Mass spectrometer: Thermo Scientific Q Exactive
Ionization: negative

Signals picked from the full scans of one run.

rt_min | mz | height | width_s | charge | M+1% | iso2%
6.16 | 145.118 | 5.3e4 | 4 | - | - | -
6.16 | 120.977 | 5.0e4 | 10 | - | - | -
6.16 | 139.077 | 4.7e4 | 5 | - | - | -
6.16 | 349.187 | 4.4e4 | 3 | - | - | -
6.16 | 331.140 | 4.3e4 | 3 | - | - | -
6.16 | 361.223 | 4.2e4 | 6 | - | - | -
6.16 | 110.036 | 3.9e4 | 4 | - | - | -
6.16 | 403.197 | 3.4e4 | 5 | - | - | -
6.17 | 279.092 | 3.4e5 | 4 | - | - | -
6.17 | 141.000 | 2.1e5 | 3 | - | - | -
6.17 | 97.029 | 7.1e4 | 2 | - | - | -
6.17 | 450.980 | 5.5e4 | 9 | - | - | -
6.17 | 163.063 | 5.2e4 | 2 | - | - | -
6.17 | 136.040 | 5.1e4 | 24 | - | - | -
6.17 | 122.061 | 3.8e4 | 102 | - | - | -
6.18 | 104.035 | 3.3e5 | 3 | - | - | -
6.18 | 203.023 | 1.3e5 | 7 | - | - | -
6.18 | 224.166 | 9.0e4 | 9 | - | - | -
6.18 | 144.046 | 5.1e4 | 18 | - | - | -
6.18 | 183.004 | 4.7e4 | 5 | - | - | -
6.18 | 83.050 | 4.2e4 | 3 | - | - | -
6.18 | 368.156 | 4.1e4 | 2 | - | - | -
6.18 | 151.051 | 4.1e4 | 26 | - | - | -
6.19 | 103.957 | 2.8e5 | 23 | - | - | -
6.19 | 162.940 | 6.0e4 | 8 | - | - | -
6.19 | 156.912 | 3.6e4 | 6 | - | - | -
6.19 | 135.051 | 3.4e4 | 28 | - | - | -
6.20 | 168.002 | 9.0e4 | 6 | - | - | -
6.20 | 316.979 | 3.5e4 | 11 | - | - | -
6.21 | 141.035 | 8.5e4 | 6 | - | - | -
6.22 | 130.061 | 2.3e5 | 61 | - | - | -
6.22 | 105.955 | 1.5e5 | 22 | - | - | -
6.23 | 101.981 | 1.1e5 | 6 | - | - | -
6.23 | 368.977 | 5.5e4 | 11 | - | - | -
6.24 | 148.970 | 9.6e4 | 7 | - | - | -
6.24 | 97.030 | 5.3e4 | 189 | - | - | -
6.25 | 116.929 | 3.1e5 | 16 | - | - | -
6.25 | 165.038 | 1.7e5 | 18 | - | - | -
6.25 | 158.939 | 1.7e5 | 19 | - | - | -
6.25 | 119.976 | 1.1e5 | 16 | - | - | -
6.25 | 140.993 | 9.0e4 | 7 | - | - | -
6.25 | 236.971 | 8.4e4 | 22 | - | - | -
6.25 | 103.025 | 5.2e4 | 18 | - | - | -
6.25 | 75.028 | 4.6e4 | 9 | - | - | -
6.25 | 141.054 | 4.4e4 | 3 | - | - | -
6.25 | 300.009 | 4.0e4 | 16 | - | - | -
6.25 | 303.233 | 3.9e4 | 33 | - | - | -
6.25 | 256.996 | 3.8e4 | 19 | - | - | -
6.25 | 117.929 | 3.5e4 | 16 | - | - | -
6.26 | 164.984 | 5.3e4 | 21 | - | - | -
6.26 | 286.974 | 5.0e4 | 16 | - | - | -
6.26 | 94.972 | 4.9e4 | 34 | - | - | -
6.26 | 335.090 | 3.6e4 | 5 | - | - | -
6.27 | 152.919 | 1.2e5 | 10 | - | - | -
6.27 | 163.040 | 4.6e4 | 19 | - | - | -
6.27 | 97.041 | 4.1e4 | 26 | - | - | -
6.27 | 173.009 | 3.3e4 | 10 | - | - | -
6.27 | 352.945 | 3.3e4 | 15 | - | - | -
6.28 | 88.004 | 2.8e5 | 20 | - | - | -
6.28 | 158.989 | 1.7e5 | 29 | - | - | -
6.28 | 253.086 | 1.7e5 | 12 | - | - | -
6.28 | 159.939 | 7.9e4 | 13 | - | - | -
6.28 | 176.984 | 4.1e4 | 12 | - | - | -
6.29 | 164.042 | 9.3e4 | 17 | - | - | -
6.30 | 150.921 | 1.9e5 | 19 | - | - | -
6.30 | 135.971 | 9.1e4 | 22 | - | - | -
6.30 | 124.984 | 9.0e4 | 8 | - | - | -
6.30 | 139.015 | 3.5e4 | 18 | - | - | -
6.31 | 203.023 | 1.4e5 | 19 | - | - | -
6.31 | 157.994 | 8.9e4 | 25 | - | - | -
6.32 | 160.935 | 2.5e5 | 14 | - | - | -
6.32 | 218.006 | 2.2e5 | 23 | - | - | -
6.32 | 234.976 | 1.8e5 | 28 | - | - | -
6.32 | 72.009 | 9.3e4 | 29 | - | - | -
6.32 | 128.045 | 7.3e4 | 52 | - | - | -
6.32 | 269.212 | 6.4e4 | 25 | - | - | -
6.32 | 142.074 | 5.6e4 | 15 | - | - | -
6.33 | 141.000 | 7.8e4 | 5 | - | - | -
6.33 | 159.030 | 4.3e4 | 9 | - | - | -
6.33 | 98.949 | 3.6e4 | 12 | - | - | -
6.34 | 122.033 | 1.8e5 | 180 | - | - | -
6.35 | 145.006 | 6.7e4 | 8 | - | - | -
6.35 | 227.015 | 3.4e4 | 202 | - | - | -
6.36 | 165.040 | 8.2e4 | 16 | - | - | -
6.36 | 114.020 | 7.0e4 | 183 | - | - | -
6.36 | 90.028 | 6.4e4 | 18 | - | - | -
6.36 | 132.930 | 5.7e4 | 25 | - | - | -
6.36 | 126.020 | 4.4e4 | 19 | - | - | -
6.36 | 182.921 | 4.0e4 | 4 | - | - | -
6.36 | 145.971 | 3.7e4 | 19 | - | - | -
6.36 | 200.023 | 3.6e4 | 13 | - | - | -
6.36 | 241.108 | 3.6e4 | 55 | - | - | -
6.37 | 130.931 | 1.1e5 | 23 | - | - | -
6.37 | 167.044 | 7.9e4 | 16 | - | - | -
6.37 | 220.996 | 6.9e4 | 25 | - | - | -
6.38 | 174.992 | 2.0e5 | 26 | - | - | -
6.38 | 72.993 | 8.9e4 | 18 | - | - | -
6.38 | 249.047 | 6.4e4 | 16 | - | - | -
6.38 | 217.108 | 6.0e4 | 46 | - | - | -
6.38 | 101.072 | 4.5e4 | 17 | - | - | -
6.38 | 169.051 | 4.2e4 | 58 | - | - | -
6.38 | 196.025 | 3.7e4 | 14 | - | - | -
6.38 | 139.020 | 3.4e4 | 51 | - | - | -
6.39 | 116.035 | 1.4e5 | 27 | - | - | -
6.39 | 331.050 | 5.3e4 | 8 | - | - | -
6.39 | 148.904 | 4.7e4 | 23 | - | - | -
6.39 | 167.071 | 4.5e4 | 47 | - | - | -
6.39 | 159.887 | 3.9e4 | 18 | - | - | -
6.39 | 125.061 | 3.9e4 | 44 | - | - | -
6.39 | 159.103 | 3.9e4 | 99 | - | - | -
6.39 | 201.983 | 3.8e4 | 17 | - | - | -
6.40 | 143.915 | 1.1e5 | 14 | - | - | -
6.40 | 203.092 | 8.2e4 | 14 | - | - | -
6.40 | 146.059 | 6.9e4 | 16 | - | - | -
6.40 | 135.030 | 6.0e4 | 14 | - | - | -
6.40 | 191.092 | 5.6e4 | 15 | - | - | -
6.40 | 149.046 | 5.3e4 | 17 | - | - | -
6.40 | 313.113 | 4.7e4 | 12 | - | - | -
6.40 | 183.005 | 4.5e4 | 15 | - | - | -
6.40 | 106.040 | 3.9e4 | 18 | - | - | -
6.40 | 143.046 | 2.1e5 | 12 | - | - | -
6.40 | 243.124 | 6.2e4 | 46 | - | - | -
6.40 | 127.077 | 4.7e4 | 37 | - | - | -
6.40 | 335.171 | 3.7e4 | 28 | - | - | -
6.40 | 83.050 | 3.4e4 | 12 | - | - | -
6.40 | 271.228 | 3.3e4 | 28 | - | - | -
6.41 | 159.066 | 2.9e5 | 48 | 1 | 8 | -
6.41 | 202.026 | 1.3e5 | 25 | - | - | -
6.41 | 213.015 | 7.3e4 | 20 | - | - | -
6.41 | 272.086 | 6.5e4 | 12 | - | - | -
6.41 | 191.020 | 5.8e4 | 39 | - | - | -
6.41 | 108.046 | 4.3e4 | 159 | - | - | -
6.41 | 80.917 | 3.5e4 | 59 | - | - | -
6.41 | 289.039 | 3.3e4 | 14 | - | - | -
6.42 | 136.024 | 3.6e5 | 22 | - | - | -
6.42 | 186.038 | 3.5e5 | 23 | - | - | -
6.42 | 215.092 | 1.5e5 | 40 | - | - | -
6.42 | 177.077 | 1.4e5 | 15 | - | - | -
6.42 | 127.040 | 1.4e5 | 52 | - | - | -
6.42 | 123.857 | 1.3e5 | 6 | - | - | -
6.42 | 99.926 | 1.3e5 | 18 | - | - | -
6.42 | 125.854 | 1.0e5 | 6 | - | - | -
6.42 | 147.066 | 1.0e5 | 16 | - | - | -
6.42 | 132.965 | 9.2e4 | 6 | - | - | -
6.42 | 231.087 | 8.2e4 | 169 | - | - | -
6.42 | 145.005 | 8.1e4 | 6 | - | - | -
6.42 | 141.895 | 7.7e4 | 22 | - | - | -
6.42 | 102.020 | 7.7e4 | 16 | - | - | -
6.42 | 233.103 | 7.3e4 | 27 | - | - | -
6.42 | 130.051 | 7.2e4 | 26 | - | - | -
6.42 | 245.103 | 6.8e4 | 39 | - | - | -
6.42 | 291.145 | 6.6e4 | 23 | - | - | -
6.42 | 129.039 | 6.1e4 | 16 | - | - | -
6.42 | 125.036 | 5.7e4 | 20 | - | - | -
6.42 | 105.019 | 4.7e4 | 25 | - | - | -
6.42 | 268.041 | 4.7e4 | 18 | - | - | -
6.42 | 112.999 | 4.2e4 | 32 | - | - | -
6.42 | 145.989 | 4.1e4 | 7 | - | - | -
6.42 | 156.067 | 3.6e4 | 29 | - | - | -
6.43 | 259.119 | 1.6e5 | 159 | - | - | -
6.43 | 157.051 | 1.0e5 | 185 | - | - | -
6.43 | 161.082 | 8.2e4 | 14 | - | - | -
6.43 | 232.975 | 6.2e4 | 24 | - | - | -
6.43 | 164.035 | 6.2e4 | 13 | - | - | -
6.43 | 219.007 | 5.1e4 | 15 | - | - | -
6.43 | 107.045 | 3.7e4 | 21 | - | - | -
6.44 | 277.129 | 9.2e4 | 165 | - | - | -
6.44 | 314.946 | 8.1e4 | 23 | - | - | -
6.44 | 229.108 | 3.6e4 | 29 | - | - | -
6.45 | 139.897 | 2.1e5 | 22 | - | - | -
6.45 | 123.946 | 1.5e5 | 14 | - | - | -
6.45 | 250.031 | 1.3e5 | 13 | - | - | -
6.45 | 125.945 | 1.2e5 | 14 | - | - | -
6.45 | 228.049 | 1.0e5 | 15 | - | - | -
6.45 | 144.029 | 5.3e4 | 11 | - | - | -
6.45 | 332.034 | 4.6e4 | 12 | - | - | -
6.46 | 189.013 | 2.8e5 | 14 | - | - | -
6.46 | 180.923 | 1.0e5 | 17 | - | - | -
6.46 | 290.023 | 5.4e4 | 12 | - | - | -
6.46 | 124.899 | 5.0e4 | 29 | - | - | -
6.46 | 141.001 | 3.9e4 | 8 | - | - | -
6.46 | 182.922 | 3.5e4 | 8 | - | - | -
6.46 | 150.902 | 3.3e4 | 9 | - | - | -
6.47 | 168.028 | 2.7e5 | 13 | - | - | -
6.47 | 125.855 | 1.2e5 | 9 | - | - | -
6.47 | 157.871 | 9.8e4 | 5 | - | - | -
6.47 | 167.851 | 7.8e4 | 37 | - | - | -
6.47 | 141.894 | 5.9e4 | 23 | - | - | -
6.47 | 226.019 | 3.4e4 | 5 | - | - | -
6.48 | 157.872 | 1.8e5 | 6 | - | - | -
6.48 | 159.869 | 6.5e4 | 6 | - | - | -
6.48 | 145.990 | 5.1e4 | 8 | - | - | -
6.49 | 92.975 | 1.1e5 | 69 | - | - | -
6.50 | 223.798 | 3.4e5 | 15 | - | - | -
6.50 | 136.863 | 3.0e5 | 8 | - | - | -
6.50 | 135.019 | 8.8e4 | 21 | - | - | -
6.50 | 146.103 | 4.6e4 | 5 | - | - | -
6.50 | 145.118 | 4.3e4 | 6 | - | - | -
6.50 | 246.005 | 3.9e4 | 7 | - | - | -
6.50 | 171.848 | 3.8e4 | 34 | - | - | -
6.50 | 143.892 | 3.7e4 | 16 | - | - | -
6.50 | 188.018 | 3.3e4 | 18 | - | - | -
6.51 | 134.866 | 3.6e5 | 69 | - | - | -
6.51 | 221.800 | 3.0e5 | 15 | - | - | -
6.51 | 224.803 | 2.0e5 | 60 | - | - | -
6.51 | 225.796 | 1.9e5 | 12 | - | - | -
6.51 | 152.986 | 1.1e5 | 6 | - | - | -
6.51 | 226.801 | 9.4e4 | 58 | - | - | -
6.51 | 201.113 | 7.8e4 | 6 | - | - | -
6.51 | 181.014 | 5.7e4 | 10 | - | - | -
6.51 | 227.794 | 4.9e4 | 6 | - | - | -
6.52 | 104.002 | 5.3e4 | 8 | - | - | -
6.52 | 148.052 | 3.6e4 | 9 | - | - | -
6.53 | 135.045 | 1.2e5 | 563 | - | - | -
6.53 | 158.082 | 3.6e4 | 49 | - | - | -
6.54 | 145.070 | 1.4e5 | 2 | - | - | -
6.54 | 217.836 | 1.2e5 | 26 | - | - | -
6.54 | 247.843 | 1.2e5 | 9 | - | - | -
6.54 | 128.940 | 6.4e4 | 12 | - | - | -
6.54 | 231.023 | 5.7e4 | 11 | - | - | -
6.54 | 104.070 | 5.2e4 | 12 | - | - | -
6.54 | 231.060 | 4.7e4 | 20 | - | - | -
6.54 | 156.912 | 3.4e4 | 28 | - | - | -
6.55 | 214.833 | 3.7e5 | 15 | - | - | -
6.55 | 236.879 | 1.7e5 | 8 | - | - | -
6.55 | 238.877 | 1.4e5 | 8 | - | - | -
6.55 | 245.845 | 1.3e5 | 6 | - | - | -
6.55 | 216.830 | 1.1e5 | 15 | - | - | -
6.55 | 133.064 | 8.9e4 | 5 | - | - | -
6.55 | 249.840 | 5.4e4 | 7 | - | - | -
6.55 | 154.942 | 4.8e4 | 7 | - | - | -
6.55 | 305.045 | 3.9e4 | 9 | - | - | -
6.55 | 174.932 | 3.6e4 | 9 | - | - | -
6.56 | 88.988 | 6.1e4 | 20 | - | - | -
6.56 | 137.905 | 5.0e4 | 15 | - | - | -
6.56 | 202.072 | 5.0e4 | 7 | - | - | -
6.57 | 215.838 | 3.0e5 | 28 | - | - | -
6.57 | 169.850 | 1.1e5 | 35 | - | - | -
6.57 | 166.996 | 7.1e4 | 7 | - | - | -
6.58 | 227.937 | 9.3e4 | 5 | - | - | -
6.58 | 100.040 | 7.4e4 | 8 | - | - | -
6.58 | 229.992 | 7.2e4 | 7 | - | - | -
6.58 | 329.062 | 4.6e4 | 13 | - | - | -
6.58 | 248.999 | 3.9e4 | 5 | - | - | -
6.58 | 307.073 | 3.9e4 | 11 | - | - | -
6.58 | 187.108 | 3.5e4 | 12 | - | - | -
6.59 | 96.046 | 1.6e5 | 5 | - | - | -
6.59 | 123.946 | 1.5e5 | 11 | - | - | -
6.59 | 184.025 | 1.3e5 | 6 | - | - | -
6.59 | 125.945 | 1.1e5 | 11 | - | - | -
6.59 | 432.043 | 4.2e4 | 11 | - | - | -
6.59 | 263.114 | 3.5e4 | 17 | - | - | -
6.60 | 140.035 | 2.3e5 | 6 | - | - | -
6.60 | 272.089 | 8.8e4 | 10 | - | - | -
6.60 | 350.040 | 8.0e4 | 12 | - | - | -
6.60 | 144.030 | 6.3e4 | 11 | - | - | -
6.60 | 83.049 | 5.2e4 | 77 | - | - | -
6.61 | 321.087 | 1.0e5 | 13 | - | - | -
6.61 | 173.082 | 9.5e4 | 45 | - | - | -
6.61 | 304.061 | 7.4e4 | 10 | - | - | -
6.61 | 219.087 | 7.1e4 | 37 | - | - | -
6.63 | 106.041 | 6.0e4 | 15 | - | - | -
6.64 | 187.097 | 1.9e5 | 14 | 1 | 12 | -
6.64 | 211.134 | 3.4e4 | 149 | - | - | -
6.66 | 205.072 | 1.4e5 | 47 | - | - | -
6.66 | 83.001 | 4.6e4 | 8 | - | - | -
6.66 | 187.109 | 4.1e4 | 8 | - | - | -
6.68 | 176.817 | 3.3e4 | 55 | - | - | -
6.69 | 83.001 | 5.3e4 | 46 | - | - | -
6.70 | 140.964 | 3.2e5 | 2 | - | - | -
6.70 | 123.947 | 1.0e5 | 7 | - | - | -
6.70 | 125.946 | 7.7e4 | 7 | - | - | -
6.71 | 101.061 | 9.6e4 | 130 | - | - | -
6.71 | 348.087 | 9.2e4 | 7 | - | - | -
6.72 | 71.014 | 2.8e5 | 8 | - | - | -
6.72 | 118.014 | 1.1e5 | 5 | - | - | -
6.72 | 187.061 | 9.3e4 | 86 | - | - | -
6.72 | 86.025 | 8.0e4 | 11 | - | - | -
6.73 | 254.034 | 3.4e4 | 6 | - | - | -
6.75 | 136.862 | 8.8e4 | 62 | - | - | -
6.76 | 165.019 | 3.8e5 | 21 | 1 | 9 | -
6.76 | 398.120 | 9.7e4 | 16 | - | - | -
6.76 | 181.135 | 4.8e4 | 109 | - | - | -
6.80 | 187.109 | 5.4e4 | 7 | - | - | -
6.81 | 140.964 | 3.7e5 | 3 | - | - | -
6.83 | 189.077 | 5.8e4 | 59 | - | - | -
6.83 | 143.035 | 5.2e4 | 89 | - | - | -
6.83 | 148.991 | 4.5e4 | 5 | - | - | -
6.83 | 299.202 | 3.4e4 | 68 | - | - | -
6.85 | 256.092 | 5.9e4 | 15 | - | - | -
6.87 | 131.035 | 3.8e5 | 50 | 1 | 6 | -
6.87 | 140.963 | 3.0e5 | 3 | - | - | -
6.87 | 87.045 | 9.3e4 | 99 | - | - | -
6.88 | 187.109 | 7.5e4 | 8 | - | - | -
6.89 | 138.860 | 4.8e4 | 43 | - | - | -
6.89 | 83.001 | 4.6e4 | 14 | - | - | -
6.91 | 140.963 | 3.8e5 | 4 | 1 | 5 | -
6.91 | 273.053 | 1.8e5 | 7 | - | - | -
6.91 | 160.061 | 1.7e5 | 14 | - | - | -
6.91 | 207.081 | 1.0e5 | 7 | - | - | -
6.91 | 217.072 | 5.2e4 | 29 | - | - | -
6.91 | 355.056 | 4.4e4 | 7 | - | - | -
6.92 | 178.815 | 4.4e4 | 56 | - | - | -
6.96 | 165.038 | 7.2e4 | 99 | - | - | -
6.96 | 152.002 | 6.5e4 | 12 | - | - | -
6.96 | 164.042 | 4.0e4 | 98 | - | - | -
6.96 | 270.942 | 3.6e4 | 55 | - | - | -
6.97 | 122.976 | 3.6e4 | 19 | - | - | -
6.99 | 119.976 | 7.6e4 | 19 | - | - | -
7.00 | 83.050 | 4.0e4 | 13 | - | - | -
7.02 | 320.092 | 3.0e5 | 9 | 1 | 12 | -
7.02 | 125.946 | 4.3e4 | 17 | - | - | -
7.06 | 144.067 | 1.2e5 | 8 | - | - | -
7.07 | 347.103 | 3.2e5 | 11 | 1 | 14 | -
7.07 | 296.052 | 1.1e5 | 16 | - | - | -
7.07 | 170.046 | 5.1e4 | 7 | - | - | -
7.12 | 141.071 | 3.6e5 | 5 | - | - | -
7.14 | 341.109 | 2.6e5 | 23 | 1 | 15 | -
7.14 | 122.025 | 1.2e5 | 42 | - | - | -
7.14 | 204.971 | 9.1e4 | 55 | - | - | -
7.14 | 483.133 | 5.1e4 | 18 | - | - | -
7.14 | 206.058 | 3.6e4 | 17 | - | - | -
7.15 | 404.105 | 8.1e4 | 23 | - | - | -
7.16 | 242.052 | 6.1e4 | 22 | - | - | -
7.16 | 413.124 | 4.2e4 | 17 | - | - | -
7.17 | 180.059 | 1.0e5 | 19 | 1 | 20 | -
7.17 | 243.010 | 6.6e4 | 461 | - | - | -
7.18 | 141.070 | 3.6e5 | 7 | - | - | -
7.18 | 193.035 | 2.8e5 | 11 | 1 | 7 | -
7.19 | 99.009 | 1.8e5 | 10 | - | - | -
7.20 | 125.025 | 3.3e4 | 23 | - | - | -
7.21 | 166.014 | 2.9e5 | 36 | - | - | -
7.21 | 141.070 | 9.9e4 | 3 | - | - | -
7.22 | 129.019 | 3.0e5 | 55 | 1 | 6 | -
7.22 | 212.093 | 1.6e5 | 7 | - | - | -
7.26 | 784.150 | 3.4e4 | 8 | - | - | -
7.31 | 123.946 | 8.5e4 | 8 | - | - | -
7.32 | 141.071 | 3.4e5 | 14 | - | - | -
7.32 | 177.040 | 7.2e4 | 42 | - | - | -
7.34 | 145.989 | 6.6e4 | 10 | - | - | -
7.34 | 304.115 | 5.3e4 | 10 | - | - | -
7.36 | 140.964 | 3.5e5 | 13 | - | - | -
7.37 | 123.858 | 8.5e4 | 14 | - | - | -
7.38 | 123.947 | 7.2e4 | 8 | - | - | -
7.38 | 125.855 | 5.9e4 | 20 | - | - | -
7.38 | 125.946 | 5.7e4 | 9 | - | - | -
7.39 | 293.176 | 8.6e4 | 189 | - | - | -
7.39 | 403.556 | 3.3e4 | 15 | - | - | -
7.42 | 94.030 | 9.6e4 | 13 | - | - | -
7.42 | 182.009 | 7.5e4 | 8 | - | - | -
7.43 | 216.830 | 5.2e4 | 28 | - | - | -
7.43 | 290.023 | 4.9e4 | 21 | - | - | -
7.44 | 156.998 | 6.5e4 | 105 | - | - | -
7.45 | 145.990 | 1.2e5 | 7 | - | - | -
7.46 | 231.023 | 1.9e5 | 11 | - | - | -
7.46 | 288.120 | 9.5e4 | 11 | - | - | -
7.46 | 359.045 | 6.5e4 | 10 | - | - | -
7.47 | 140.963 | 3.4e5 | 4 | - | - | -
7.48 | 250.031 | 2.5e5 | 20 | 1 | 9 | -
7.48 | 228.049 | 2.1e5 | 15 | - | - | -
7.48 | 147.043 | 6.3e4 | 9 | - | - | -
7.48 | 83.001 | 4.8e4 | 26 | - | - | -
7.49 | 315.081 | 1.5e5 | 8 | - | - | -
7.49 | 337.063 | 8.7e4 | 9 | - | - | -
7.49 | 475.111 | 4.9e4 | 11 | - | - | -
7.49 | 332.034 | 4.8e4 | 21 | - | - | -
7.49 | 144.030 | 4.4e4 | 13 | - | - | -
7.49 | 265.995 | 3.6e4 | 9 | - | - | -
7.50 | 140.963 | 3.1e5 | 4 | - | - | -
7.50 | 179.038 | 1.7e5 | 68 | - | - | -
7.50 | 497.093 | 7.5e4 | 11 | - | - | -
7.50 | 519.075 | 6.4e4 | 10 | - | - | -
7.50 | 306.247 | 6.1e4 | 9 | - | - | -
7.51 | 132.965 | 2.2e5 | 4 | - | - | -
7.51 | 178.963 | 4.0e4 | 12 | - | - | -
7.52 | 159.030 | 3.8e4 | 64 | - | - | -
7.52 | 287.977 | 3.5e4 | 8 | - | - | -
7.52 | 177.092 | 3.3e4 | 116 | - | - | -
7.53 | 140.964 | 3.3e5 | 3 | - | - | -
7.53 | 100.040 | 3.9e4 | 16 | - | - | -
7.54 | 146.103 | 1.2e5 | 4 | - | - | -
7.54 | 213.077 | 5.0e4 | 170 | - | - | -
7.54 | 125.945 | 4.7e4 | 5 | - | - | -
7.54 | 426.026 | 4.2e4 | 10 | - | - | -
7.55 | 98.056 | 6.5e4 | 5 | - | - | -
7.55 | 281.249 | 4.3e4 | 141 | - | - | -
7.56 | 98.956 | 1.1e5 | 14 | - | - | -
7.57 | 133.063 | 3.4e5 | 5 | - | - | -
7.57 | 305.045 | 6.7e4 | 11 | - | - | -
7.57 | 173.057 | 5.5e4 | 12 | - | - | -
7.57 | 200.945 | 4.6e4 | 17 | - | - | -
7.57 | 448.008 | 3.4e4 | 9 | - | - | -
7.58 | 308.081 | 1.6e5 | 13 | 1 | 16 | -
7.58 | 305.904 | 1.4e5 | 4 | - | - | -
7.58 | 635.142 | 7.5e4 | 12 | - | - | -
7.58 | 404.044 | 6.8e4 | 11 | - | - | -
7.58 | 288.109 | 4.3e4 | 7 | - | - | -
7.59 | 304.061 | 1.4e5 | 14 | 1 | 21 | -
7.59 | 329.062 | 1.1e5 | 19 | - | - | -
7.59 | 613.160 | 6.6e4 | 11 | - | - | -
